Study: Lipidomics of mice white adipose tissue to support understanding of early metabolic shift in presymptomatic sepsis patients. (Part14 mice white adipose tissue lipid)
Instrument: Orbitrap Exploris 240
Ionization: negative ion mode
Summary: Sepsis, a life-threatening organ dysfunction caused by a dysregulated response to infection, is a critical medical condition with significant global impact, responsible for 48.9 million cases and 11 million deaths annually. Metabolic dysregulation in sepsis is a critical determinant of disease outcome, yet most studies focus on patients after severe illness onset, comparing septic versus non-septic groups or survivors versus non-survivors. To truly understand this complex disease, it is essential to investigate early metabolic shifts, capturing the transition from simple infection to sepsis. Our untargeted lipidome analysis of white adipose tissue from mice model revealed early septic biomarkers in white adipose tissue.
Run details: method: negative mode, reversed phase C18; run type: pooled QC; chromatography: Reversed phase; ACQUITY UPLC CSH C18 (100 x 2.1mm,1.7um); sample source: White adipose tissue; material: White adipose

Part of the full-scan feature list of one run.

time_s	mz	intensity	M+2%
806	1170.083	9.5e5	109
806	843.658	1.0e6	-
806	1026.050	8.8e5	-
806	1152.023	8.1e5	78
806	1150.024	6.6e5	-
806	802.576	5.8e5	-
806	847.656	3.4e5	-
807	744.139	1.5e6	-
807	745.138	1.2e6	-
807	1019.221	1.1e6	67
807	833.189	8.9e5	-
807	1251.287	5.8e5	-
807	941.203	5.3e5	-
807	1313.069	3.6e5	-
808	727.108	5.2e5	-
808	835.188	4.7e5	-
810	1152.188	2.7e6	-
810	1090.059	2.0e6	-
810	1220.129	5.6e5	-
810	1153.187	3.2e6	59
810	1092.058	2.8e6	59
810	1151.188	2.3e6	-
810	1031.185	2.2e6	99
810	1110.117	2.1e6	99
810	1204.098	1.3e6	-
810	1215.134	1.3e6	101
810	1024.177	7.7e5	-
810	1185.182	6.4e5	108
810	1243.075	5.4e5	-
810	1115.146	5.1e5	-
810	951.167	4.8e5	-
810	1125.177	4.8e5	-
810	1241.075	4.7e5	-
810	1055.092	4.4e5	-
810	241.553	3.9e5	-
811	1100.090	3.5e6	-
811	1035.181	2.2e6	47
811	897.153	1.8e6	-
811	922.151	1.2e6	-
811	1103.172	9.2e5	-
